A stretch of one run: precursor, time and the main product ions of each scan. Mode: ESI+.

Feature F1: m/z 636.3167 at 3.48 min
| mass | rel. int. |
| ---: | ---: |
| 293.1990 | 100 |
| 308.0799 | 21 |
| 294.2028 | 20 |
| 179.0286 | 19 |
| 223.1163 | 17 |
| 275.1871 | 12 |
| 161.9998 | 9 |
| 211.1154 | 7 |
| 233.0432 | 7 |
| 163.0905 | 4 |

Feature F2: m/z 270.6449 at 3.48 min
| mass | rel. int. |
| ---: | ---: |
| 127.0076 | 100 |
| 186.0862 | 64 |
| 171.0020 | 32 |
| 230.0796 | 32 |
| 185.0787 | 22 |
| 254.1398 | 13 |
| 152.9895 | 12 |
| 151.0889 | 12 |
| 223.1163 | 11 |
| 95.0207 | 9 |

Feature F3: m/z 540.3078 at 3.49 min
| mass | rel. int. |
| ---: | ---: |
| 437.2423 | 100 |
| 496.3169 | 85 |
| 438.2451 | 27 |
| 497.3214 | 26 |
| 419.2302 | 16 |
| 127.0067 | 15 |
| 185.0789 | 14 |
| 145.0198 | 12 |
| 293.1987 | 11 |
| 439.2408 | 9 |

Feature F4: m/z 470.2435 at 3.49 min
| mass | rel. int. |
| ---: | ---: |
| 194.0633 | 100 |
| 468.3007 | 93 |
| 136.9991 | 70 |
| 467.2909 | 59 |
| 448.2478 | 54 |
| 448.7502 | 47 |
| 184.0539 | 37 |
| 185.0789 | 30 |
| 453.2892 | 27 |
| 336.1838 | 26 |

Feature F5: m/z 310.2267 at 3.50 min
| mass | rel. int. |
| ---: | ---: |
| 292.2147 | 100 |
| 310.2262 | 55 |
| 293.2177 | 23 |
| 308.2256 | 14 |
| 264.2184 | 13 |
| 290.1996 | 13 |
| 192.1192 | 12 |
| 80.0192 | 8 |
| 194.1377 | 6 |
| 82.0358 | 5 |

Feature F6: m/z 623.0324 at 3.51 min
| mass | rel. int. |
| ---: | ---: |
| 623.0314 | 100 |
| 540.0042 | 77 |
| 477.9858 | 29 |
| 558.0151 | 22 |
| 455.9819 | 14 |
| 475.9901 | 13 |
| 393.9634 | 12 |
| 413.9723 | 10 |
| 415.9674 | 10 |
| 541.0063 | 9 |

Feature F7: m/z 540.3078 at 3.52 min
| mass | rel. int. |
| ---: | ---: |
| 437.2403 | 100 |
| 496.3156 | 73 |
| 438.2438 | 27 |
| 497.3195 | 24 |
| 127.0075 | 17 |
| 498.3218 | 13 |
| 145.0207 | 11 |
| 419.2310 | 9 |
| 184.0531 | 9 |
| 439.2442 | 9 |

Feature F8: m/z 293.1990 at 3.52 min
| mass | rel. int. |
| ---: | ---: |
| 95.0192 | 100 |
| 193.1503 | 86 |
| 149.0748 | 72 |
| 105.0419 | 61 |
| 274.2013 | 60 |
| 123.0564 | 58 |
| 81.0392 | 55 |
| 145.0774 | 54 |
| 151.0908 | 53 |
| 95.0557 | 50 |

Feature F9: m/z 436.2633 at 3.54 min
| mass | rel. int. |
| ---: | ---: |
| 124.0140 | 100 |
| 184.0536 | 22 |
| 125.0689 | 9 |
| 133.0765 | 9 |
| 125.0171 | 9 |
| 436.2674 | 8 |
| 109.0735 | 6 |
| 175.0929 | 5 |
| 419.2852 | 5 |
| 95.0557 | 4 |

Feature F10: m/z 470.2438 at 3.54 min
| mass | rel. int. |
| ---: | ---: |
| 194.0623 | 100 |
| 136.9992 | 88 |
| 185.0783 | 57 |
| 448.2467 | 56 |
| 468.2989 | 50 |
| 448.7515 | 46 |
| 184.0533 | 36 |
| 467.2706 | 33 |
| 186.0864 | 26 |
| 449.2489 | 25 |

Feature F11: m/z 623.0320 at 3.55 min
| mass | rel. int. |
| ---: | ---: |
| 623.0319 | 100 |
| 540.0037 | 74 |
| 477.9853 | 33 |
| 558.0147 | 26 |
| 455.9828 | 16 |
| 475.9904 | 14 |
| 393.9637 | 14 |
| 541.0059 | 11 |
| 413.9694 | 10 |
| 415.9657 | 10 |

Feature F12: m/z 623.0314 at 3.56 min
| mass | rel. int. |
| ---: | ---: |
| 623.0316 | 100 |
| 540.0036 | 83 |
| 477.9845 | 30 |
| 558.0149 | 23 |
| 393.9646 | 17 |
| 475.9879 | 16 |
| 455.9832 | 14 |
| 413.9710 | 12 |
| 415.9671 | 10 |
| 331.9446 | 9 |

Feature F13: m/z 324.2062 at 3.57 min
| mass | rel. int. |
| ---: | ---: |
| 306.1946 | 100 |
| 324.2065 | 96 |
| 307.1980 | 21 |
| 138.0310 | 14 |
| 278.1983 | 14 |
| 195.1051 | 10 |
| 194.0973 | 7 |
| 208.1133 | 5 |
| 308.2033 | 5 |
| 279.2030 | 3 |

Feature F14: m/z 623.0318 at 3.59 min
| mass | rel. int. |
| ---: | ---: |
| 623.0312 | 100 |
| 540.0042 | 84 |
| 477.9851 | 27 |
| 558.0157 | 25 |
| 393.9622 | 18 |
| 455.9823 | 17 |
| 475.9890 | 15 |
| 415.9675 | 10 |
| 413.9680 | 9 |
| 541.0068 | 8 |

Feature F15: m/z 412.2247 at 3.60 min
| mass | rel. int. |
| ---: | ---: |
| 393.2655 | 100 |
| 412.2218 | 50 |
| 184.0542 | 41 |
| 375.2557 | 36 |
| 394.2119 | 27 |
| 394.2736 | 19 |
| 149.0495 | 19 |
| 167.0595 | 18 |
| 410.2474 | 14 |
| 395.2760 | 14 |

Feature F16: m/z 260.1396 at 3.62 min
| mass | rel. int. |
| ---: | ---: |
| 162.1055 | 100 |
| 248.1507 | 98 |
| 185.0791 | 52 |
| 125.9995 | 48 |
| 195.0848 | 45 |
| 170.0538 | 33 |
| 127.0070 | 23 |
| 230.1375 | 17 |
| 106.0377 | 16 |
| 249.1542 | 15 |

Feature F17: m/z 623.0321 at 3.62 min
| mass | rel. int. |
| ---: | ---: |
| 623.0316 | 100 |
| 540.0041 | 82 |
| 477.9847 | 26 |
| 558.0152 | 21 |
| 475.9893 | 16 |
| 455.9832 | 14 |
| 393.9627 | 12 |
| 415.9670 | 11 |
| 413.9700 | 9 |
| 541.0043 | 9 |

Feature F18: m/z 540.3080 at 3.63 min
| mass | rel. int. |
| ---: | ---: |
| 437.2409 | 100 |
| 496.3150 | 85 |
| 497.3171 | 26 |
| 498.3311 | 25 |
| 438.2421 | 24 |
| 494.2978 | 23 |
| 184.0537 | 18 |
| 127.0076 | 15 |
| 185.0775 | 15 |
| 435.2226 | 12 |

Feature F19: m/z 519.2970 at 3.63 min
| mass | rel. int. |
| ---: | ---: |
| 416.2299 | 100 |
| 517.3044 | 64 |
| 184.0537 | 41 |
| 417.2318 | 34 |
| 475.3089 | 33 |
| 261.1443 | 31 |
| 478.3081 | 28 |
| 419.2288 | 23 |
| 516.2943 | 22 |
| 476.2993 | 17 |

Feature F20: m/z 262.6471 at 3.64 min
| mass | rel. int. |
| ---: | ---: |
| 186.0860 | 100 |
| 127.0068 | 82 |
| 185.0780 | 45 |
| 165.1064 | 15 |
| 230.0768 | 12 |
| 187.0887 | 8 |
| 128.0109 | 6 |
| 171.0018 | 6 |
| 81.0391 | 5 |
| 125.9991 | 5 |

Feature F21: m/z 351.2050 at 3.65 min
| mass | rel. int. |
| ---: | ---: |
| 335.2593 | 100 |
| 351.2038 | 49 |
| 317.2475 | 22 |
| 109.0486 | 20 |
| 165.1179 | 14 |
| 336.2617 | 9 |
| 320.2115 | 9 |
| 316.1792 | 8 |
| 349.1886 | 7 |
| 110.0557 | 5 |

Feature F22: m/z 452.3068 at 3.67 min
| mass | rel. int. |
| ---: | ---: |
| 452.3065 | 100 |
| 156.0545 | 33 |
| 110.0444 | 33 |
| 406.2997 | 33 |
| 407.3014 | 8 |
| 408.3122 | 5 |
| 157.0588 | 4 |
| 137.0211 | 4 |
| 184.0535 | 3 |
| 112.0595 | 3 |

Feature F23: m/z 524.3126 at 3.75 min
| mass | rel. int. |
| ---: | ---: |
| 421.2462 | 100 |
| 480.3213 | 94 |
| 481.3244 | 31 |
| 422.2487 | 29 |
| 127.0073 | 18 |
| 209.0937 | 13 |
| 145.0197 | 11 |
| 295.2147 | 10 |
| 482.3232 | 9 |
| 237.0904 | 7 |

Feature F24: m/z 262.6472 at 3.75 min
| mass | rel. int. |
| ---: | ---: |
| 127.0076 | 100 |
| 186.0864 | 46 |
| 171.0020 | 42 |
| 230.0799 | 32 |
| 165.1062 | 16 |
| 152.9904 | 14 |
| 209.0944 | 12 |
| 185.0786 | 11 |
| 81.0394 | 7 |
| 161.1104 | 7 |

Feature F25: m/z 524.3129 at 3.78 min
| mass | rel. int. |
| ---: | ---: |
| 421.2460 | 100 |
| 480.3211 | 96 |
| 481.3250 | 32 |
| 422.2491 | 29 |
| 127.0076 | 18 |
| 209.0933 | 17 |
| 145.0199 | 14 |
| 255.1022 | 9 |
| 482.3221 | 9 |
| 237.0906 | 9 |

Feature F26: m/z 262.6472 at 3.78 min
| mass | rel. int. |
| ---: | ---: |
| 127.0075 | 100 |
| 186.0862 | 54 |
| 230.0794 | 28 |
| 171.0007 | 16 |
| 185.0788 | 12 |
| 128.0100 | 11 |
| 209.0935 | 10 |
| 187.0883 | 6 |
| 133.0760 | 6 |
| 161.1118 | 6 |

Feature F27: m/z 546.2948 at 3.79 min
| mass | rel. int. |
| ---: | ---: |
| 459.2248 | 100 |
| 184.0547 | 45 |
| 443.2291 | 42 |
| 460.2279 | 24 |
| 546.2952 | 18 |
| 317.1995 | 12 |
| 444.2336 | 11 |
| 293.1991 | 8 |
| 461.2260 | 8 |
| 457.2633 | 6 |

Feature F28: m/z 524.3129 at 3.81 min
| mass | rel. int. |
| ---: | ---: |
| 480.3214 | 100 |
| 185.0786 | 52 |
| 145.0199 | 35 |
| 481.3246 | 33 |
| 421.2456 | 22 |
| 127.0073 | 18 |
| 186.0844 | 12 |
| 482.3227 | 9 |
| 277.2029 | 8 |
| 422.2478 | 6 |

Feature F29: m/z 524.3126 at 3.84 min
| mass | rel. int. |
| ---: | ---: |
| 480.3214 | 100 |
| 421.2460 | 81 |
| 481.3247 | 32 |
| 422.2494 | 25 |
| 145.0200 | 14 |
| 127.0077 | 13 |
| 209.0933 | 11 |
| 482.3230 | 9 |
| 237.0903 | 7 |
| 255.1023 | 6 |

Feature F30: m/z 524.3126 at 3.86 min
| mass | rel. int. |
| ---: | ---: |
| 480.3213 | 100 |
| 421.2460 | 98 |
| 481.3249 | 34 |
| 422.2489 | 29 |
| 209.0932 | 18 |
| 127.0076 | 16 |
| 145.0199 | 13 |
| 237.0899 | 10 |
| 482.3227 | 8 |
| 255.1015 | 8 |

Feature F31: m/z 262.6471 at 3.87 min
| mass | rel. int. |
| ---: | ---: |
| 127.0075 | 100 |
| 186.0862 | 45 |
| 230.0789 | 23 |
| 209.0928 | 12 |
| 171.0007 | 11 |
| 185.0788 | 10 |
| 237.0895 | 8 |
| 143.0042 | 7 |
| 81.0389 | 7 |
| 119.0592 | 6 |

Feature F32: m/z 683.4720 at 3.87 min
| mass | rel. int. |
| ---: | ---: |
| 351.2046 | 100 |
| 353.2205 | 94 |
| 352.2098 | 36 |
| 354.2238 | 24 |
| 184.0538 | 20 |
| 622.0244 | 11 |
| 423.2657 | 8 |
| 355.2352 | 7 |
| 424.2719 | 5 |
| 109.0745 | 4 |

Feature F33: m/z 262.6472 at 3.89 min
| mass | rel. int. |
| ---: | ---: |
| 127.0072 | 100 |
| 186.0860 | 59 |
| 171.0024 | 21 |
| 119.0566 | 20 |
| 230.0790 | 20 |
| 209.0971 | 15 |
| 123.0546 | 13 |
| 185.0794 | 12 |
| 105.0415 | 11 |
| 133.0771 | 11 |

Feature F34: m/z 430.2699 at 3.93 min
| mass | rel. int. |
| ---: | ---: |
| 184.0532 | 100 |
| 290.1984 | 35 |
| 293.1995 | 14 |
| 428.2713 | 14 |
| 308.2090 | 11 |
| 185.0564 | 9 |
| 386.2706 | 9 |
| 291.2029 | 9 |
| 428.3300 | 8 |
| 227.1124 | 8 |

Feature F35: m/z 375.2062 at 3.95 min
| mass | rel. int. |
| ---: | ---: |
| 375.2050 | 100 |
| 373.1877 | 20 |
| 95.0568 | 16 |
| 184.0527 | 15 |
| 109.0730 | 13 |
| 119.0627 | 11 |
| 358.2628 | 10 |
| 86.0649 | 10 |
| 373.2275 | 10 |
| 186.0871 | 8 |

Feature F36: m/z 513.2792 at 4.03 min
| mass | rel. int. |
| ---: | ---: |
| 513.2791 | 100 |
| 405.2184 | 13 |
| 511.2646 | 9 |
| 184.0526 | 6 |
| 406.2202 | 4 |
| 387.2044 | 2 |
| 293.1978 | 2 |
| 511.3645 | 1 |
| 497.2905 | 1 |
| 369.1955 | 1 |

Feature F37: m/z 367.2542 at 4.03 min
| mass | rel. int. |
| ---: | ---: |
| 335.2623 | 100 |
| 251.1662 | 49 |
| 365.2209 | 37 |
| 209.1151 | 28 |
| 195.0970 | 25 |
| 317.2486 | 25 |
| 237.1478 | 24 |
| 184.0544 | 20 |
| 347.2225 | 18 |
| 70.0334 | 18 |

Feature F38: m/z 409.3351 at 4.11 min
| mass | rel. int. |
| ---: | ---: |
| 391.3247 | 100 |
| 409.3355 | 53 |
| 392.3286 | 30 |
| 165.1177 | 24 |
| 112.0231 | 11 |
| 221.1843 | 10 |
| 373.3137 | 8 |
| 407.2332 | 7 |
| 166.1221 | 5 |
| 184.0538 | 3 |

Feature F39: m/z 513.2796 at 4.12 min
| mass | rel. int. |
| ---: | ---: |
| 513.2795 | 100 |
| 184.0543 | 24 |
| 405.2196 | 15 |
| 387.1833 | 10 |
| 511.2697 | 9 |
| 389.2213 | 7 |
| 369.1919 | 6 |
| 293.1969 | 4 |
| 277.2015 | 4 |
| 275.1870 | 4 |

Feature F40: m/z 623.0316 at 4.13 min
| mass | rel. int. |
| ---: | ---: |
| 623.0319 | 100 |
| 540.0049 | 75 |
| 477.9857 | 29 |
| 558.0143 | 25 |
| 393.9627 | 15 |
| 475.9899 | 15 |
| 455.9812 | 13 |
| 413.9701 | 10 |
| 415.9650 | 9 |
| 541.0045 | 9 |

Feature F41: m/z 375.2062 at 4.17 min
| mass | rel. int. |
| ---: | ---: |
| 375.2053 | 100 |
| 360.2819 | 54 |
| 373.1880 | 36 |
| 95.0585 | 31 |
| 151.0901 | 24 |
| 184.0565 | 24 |
| 373.2747 | 22 |
| 357.2424 | 21 |
| 121.0747 | 19 |
| 217.1545 | 19 |

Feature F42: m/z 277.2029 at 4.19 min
| mass | rel. int. |
| ---: | ---: |
| 275.2638 | 100 |
| 257.2518 | 18 |
| 274.2602 | 15 |
| 105.0419 | 7 |
| 107.0602 | 7 |
| 88.0460 | 6 |
| 93.0411 | 6 |
| 106.0584 | 5 |
| 91.0256 | 5 |
| 119.0606 | 4 |

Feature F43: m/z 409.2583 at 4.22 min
| mass | rel. int. |
| ---: | ---: |
| 391.2510 | 100 |
| 407.3210 | 96 |
| 113.0086 | 79 |
| 94.9952 | 40 |
| 391.3276 | 39 |
| 389.3107 | 37 |
| 184.0537 | 29 |
| 249.1471 | 27 |
| 373.2452 | 26 |
| 83.0559 | 24 |

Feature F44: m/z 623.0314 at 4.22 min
| mass | rel. int. |
| ---: | ---: |
| 623.0319 | 100 |
| 540.0036 | 82 |
| 477.9847 | 32 |
| 558.0141 | 28 |
| 475.9904 | 16 |
| 455.9819 | 15 |
| 393.9621 | 14 |
| 413.9703 | 11 |
| 184.0529 | 10 |
| 541.0072 | 9 |

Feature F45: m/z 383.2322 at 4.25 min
| mass | rel. int. |
| ---: | ---: |
| 383.2317 | 100 |
| 365.2204 | 75 |
| 333.1910 | 20 |
| 381.2144 | 11 |
| 366.2281 | 9 |
| 184.0537 | 8 |
| 315.1794 | 5 |
| 133.0745 | 4 |
| 115.0603 | 4 |
| 142.1351 | 4 |

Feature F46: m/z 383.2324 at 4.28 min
| mass | rel. int. |
| ---: | ---: |
| 383.2318 | 100 |
| 365.2214 | 59 |
| 333.1939 | 15 |
| 366.2235 | 10 |
| 315.1797 | 6 |
| 381.2175 | 5 |
| 184.0545 | 4 |
| 381.2654 | 2 |
| 157.0758 | 2 |
| 135.0564 | 2 |

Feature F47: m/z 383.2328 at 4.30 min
| mass | rel. int. |
| ---: | ---: |
| 383.2331 | 100 |
| 365.2209 | 53 |
| 333.1931 | 17 |
| 381.2181 | 16 |
| 366.2259 | 11 |
| 184.0529 | 7 |
| 157.0796 | 6 |
| 147.0930 | 5 |
| 189.1173 | 5 |
| 315.1833 | 5 |

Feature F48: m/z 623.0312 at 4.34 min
| mass | rel. int. |
| ---: | ---: |
| 623.0321 | 100 |
| 540.0045 | 81 |
| 477.9855 | 33 |
| 558.0145 | 27 |
| 393.9624 | 19 |
| 475.9895 | 18 |
| 455.9822 | 14 |
| 415.9650 | 12 |
| 413.9717 | 9 |
| 541.0047 | 8 |

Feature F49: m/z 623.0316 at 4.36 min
| mass | rel. int. |
| ---: | ---: |
| 623.0314 | 100 |
| 540.0043 | 87 |
| 477.9850 | 31 |
| 558.0156 | 25 |
| 475.9889 | 16 |
| 393.9643 | 15 |
| 455.9828 | 14 |
| 331.9438 | 11 |
| 415.9644 | 10 |
| 413.9713 | 10 |

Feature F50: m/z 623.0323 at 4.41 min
| mass | rel. int. |
| ---: | ---: |
| 623.0321 | 100 |
| 540.0037 | 82 |
| 477.9856 | 28 |
| 558.0154 | 25 |
| 475.9885 | 17 |
| 393.9634 | 17 |
| 455.9809 | 13 |
| 541.0074 | 11 |
| 415.9651 | 9 |
| 413.9706 | 9 |

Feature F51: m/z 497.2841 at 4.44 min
| mass | rel. int. |
| ---: | ---: |
| 497.2837 | 100 |
| 389.2216 | 14 |
| 390.2260 | 3 |
| 184.0538 | 1 |
| 495.2672 | 1 |
| 131.0224 | 1 |
| 439.2410 | 1 |
| 494.3605 | 1 |
| 494.3206 | 1 |
| 495.3640 | 1 |

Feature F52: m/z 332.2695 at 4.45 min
| mass | rel. int. |
| ---: | ---: |
| 268.2499 | 100 |
| 296.2465 | 61 |
| 212.2200 | 46 |
| 251.2231 | 37 |
| 250.2383 | 28 |
| 266.2343 | 26 |
| 278.2346 | 26 |
| 95.0570 | 20 |
| 240.2536 | 16 |
| 314.2567 | 16 |

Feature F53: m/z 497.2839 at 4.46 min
| mass | rel. int. |
| ---: | ---: |
| 497.2839 | 100 |
| 389.2226 | 13 |
| 495.2680 | 6 |
| 184.0538 | 3 |
| 390.2263 | 3 |
| 369.1962 | 1 |
| 131.0226 | 1 |
| 387.2091 | 1 |
| 388.2087 | 1 |
| 351.1772 | 1 |

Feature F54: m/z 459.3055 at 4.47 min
| mass | rel. int. |
| ---: | ---: |
| 456.3060 | 100 |
| 457.3072 | 57 |
| 225.1113 | 36 |
| 165.1427 | 27 |
| 111.0534 | 26 |
| 243.1232 | 25 |
| 81.0394 | 23 |
| 184.0548 | 22 |
| 213.1090 | 22 |
| 95.0556 | 18 |

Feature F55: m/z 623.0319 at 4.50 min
| mass | rel. int. |
| ---: | ---: |
| 623.0317 | 100 |
| 540.0043 | 81 |
| 477.9847 | 33 |
| 558.0165 | 26 |
| 393.9641 | 18 |
| 475.9897 | 15 |
| 455.9838 | 14 |
| 415.9668 | 11 |
| 541.0080 | 11 |
| 413.9718 | 11 |

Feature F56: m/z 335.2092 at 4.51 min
| mass | rel. int. |
| ---: | ---: |
| 335.2092 | 100 |
| 333.1944 | 42 |
| 207.0812 | 8 |
| 147.0944 | 3 |
| 105.0416 | 3 |
| 109.0740 | 3 |
| 127.0074 | 3 |
| 119.0587 | 3 |
| 96.0625 | 2 |
| 187.0958 | 2 |

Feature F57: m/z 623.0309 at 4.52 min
| mass | rel. int. |
| ---: | ---: |
| 623.0306 | 100 |
| 540.0029 | 82 |
| 477.9838 | 28 |
| 558.0168 | 25 |
| 393.9636 | 16 |
| 475.9890 | 16 |
| 455.9847 | 16 |
| 413.9717 | 11 |
| 415.9670 | 11 |
| 541.0074 | 10 |

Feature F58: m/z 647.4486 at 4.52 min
| mass | rel. int. |
| ---: | ---: |
| 335.2094 | 100 |
| 333.1935 | 28 |
| 336.2130 | 19 |
| 337.2248 | 18 |
| 334.1967 | 6 |
| 184.0540 | 5 |
| 338.2285 | 2 |
| 645.3936 | 1 |

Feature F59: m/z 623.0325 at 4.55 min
| mass | rel. int. |
| ---: | ---: |
| 623.0315 | 100 |
| 540.0030 | 72 |
| 477.9851 | 30 |
| 558.0142 | 24 |
| 475.9897 | 15 |
| 455.9828 | 14 |
| 393.9616 | 13 |
| 415.9647 | 11 |
| 541.0066 | 10 |
| 184.0527 | 9 |

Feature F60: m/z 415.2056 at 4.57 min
| mass | rel. int. |
| ---: | ---: |
| 119.0596 | 100 |
| 184.0531 | 17 |
| 135.0560 | 17 |
| 413.2947 | 15 |
| 107.0577 | 9 |
| 293.1972 | 9 |
| 120.0623 | 9 |
| 197.0750 | 8 |
| 359.2590 | 7 |
| 183.0577 | 6 |

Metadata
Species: Ramaria araiospora var. araiospora
Mass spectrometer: impact HD
Study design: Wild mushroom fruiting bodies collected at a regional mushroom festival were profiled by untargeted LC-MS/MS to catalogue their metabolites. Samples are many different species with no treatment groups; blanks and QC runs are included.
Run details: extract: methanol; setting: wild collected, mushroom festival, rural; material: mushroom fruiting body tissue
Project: Mount Pisgah Mushrooms 2019 Samples
